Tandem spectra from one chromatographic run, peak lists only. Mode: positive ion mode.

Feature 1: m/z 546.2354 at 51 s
STRONG (above 50% of base peak): 203.1029. WEAK (below 15%): 119.0819,144.0656,181.0610,199.0714,215.1397,216.1429,217.0823,227.0670,230.1139,245.0772.

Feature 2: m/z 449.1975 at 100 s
STRONG (above 50% of base peak): 449.1996. MEDIUM (15-50%): 306.1059,350.1329. WEAK (below 15%): 86.0980,104.0543,110.0715,116.0722,129.1024,138.0527,185.0927,209.0538,235.0691,237.1210,253.0797,332.1217,352.1851,405.1712.

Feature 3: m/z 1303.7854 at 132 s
STRONG (above 50% of base peak): 244.1295. MEDIUM (15-50%): 147.0766. WEAK (below 15%): 169.1335,197.1287,213.1606,227.1038,377.6542,440.2520,652.4125,1204.0679.

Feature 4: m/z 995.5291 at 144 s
STRONG (above 50% of base peak): 110.0714,191.0815,215.1396,312.1914,346.1521,363.1779,474.2101,684.3475,995.5335. MEDIUM (15-50%): 155.0933,266.1244,446.2141. WEAK (below 15%): 84.0444,86.0966,121.9657,139.9548,157.8545,161.9095,181.0973,209.0913,226.1199,249.0978,293.7171,302.1599,318.1529,318.8817,391.9607,656.3506.

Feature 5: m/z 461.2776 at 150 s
STRONG (above 50% of base peak): 461.2763. MEDIUM (15-50%): 364.2216. WEAK (below 15%): 110.0694,138.0506,154.0819,223.1555,233.1263,246.1213,251.1351,318.2148,328.1998,346.1732,346.2111,348.1898,364.1859,433.2813.

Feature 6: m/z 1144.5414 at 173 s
STRONG (above 50% of base peak): 1144.5461. MEDIUM (15-50%): 369.1884,523.2615. WEAK (below 15%): 112.1441,159.0513,168.0188,230.0876,347.2068,359.2049,421.1844,466.2002,484.2119,501.2502,750.9109,865.4536,927.9387.

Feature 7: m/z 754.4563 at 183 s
STRONG (above 50% of base peak): 197.1287,360.1928. MEDIUM (15-50%): 169.1337,263.1391,296.1965. WEAK (below 15%): 86.0967,98.0600,126.0549,367.2704,395.2676,754.4534.

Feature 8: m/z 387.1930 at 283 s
STRONG (above 50% of base peak): 175.0157,331.1306. MEDIUM (15-50%): 275.0678. WEAK (below 15%): 83.0493,101.0599,105.0700,227.0474,231.0783,387.1934.

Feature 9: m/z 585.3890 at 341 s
STRONG (above 50% of base peak): 421.2569,585.3892. MEDIUM (15-50%): 335.1961. WEAK (below 15%): 89.0601,153.0547,171.0657,205.1700,237.1096,271.1809,289.1905,293.1715,309.1302,317.1864,361.2363,413.2420,525.3685,544.0825.

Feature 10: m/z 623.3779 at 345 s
STRONG (above 50% of base peak): 239.0917,623.3779. MEDIUM (15-50%): 193.0865,221.0816,257.1018. WEAK (below 15%): 149.0967,175.0760,195.1023,211.0973,279.1338,297.1437,313.1648,391.2625,409.2708,521.3967,539.4020,563.3561,607.3758.

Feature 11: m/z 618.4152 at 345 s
STRONG (above 50% of base peak): 279.1567,294.1334,335.2200,421.2558,558.3956. MEDIUM (15-50%): 312.1438,365.1944. WEAK (below 15%): 116.1150,173.1679,220.1309,223.1429,224.1010,230.1180,248.1311,269.1484,311.1626,350.1983,361.2369,389.4515,446.2581,477.3097,580.2344.

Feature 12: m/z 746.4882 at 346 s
STRONG (above 50% of base peak): 195.0032,746.4852. MEDIUM (15-50%): 686.4626. WEAK (below 15%): 76.9235,247.9626,293.1730,311.1141,321.8608,447.3524,514.3112,574.3321,626.4403,634.3476.

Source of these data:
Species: Bacillus subtilis
Mass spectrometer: Q Exactive
Study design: Non-targeted metabolomics compares extracts of Bacillus subtilis wild type and a surfactin (srf) knockout mutant. Data were processed with MZmine2 and Ion Identity Networking to group adducts and related ions.
This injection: genotype: surfactin (srf) cluster knockout
Study: IIN - Bacillus subtilis delta-SRF
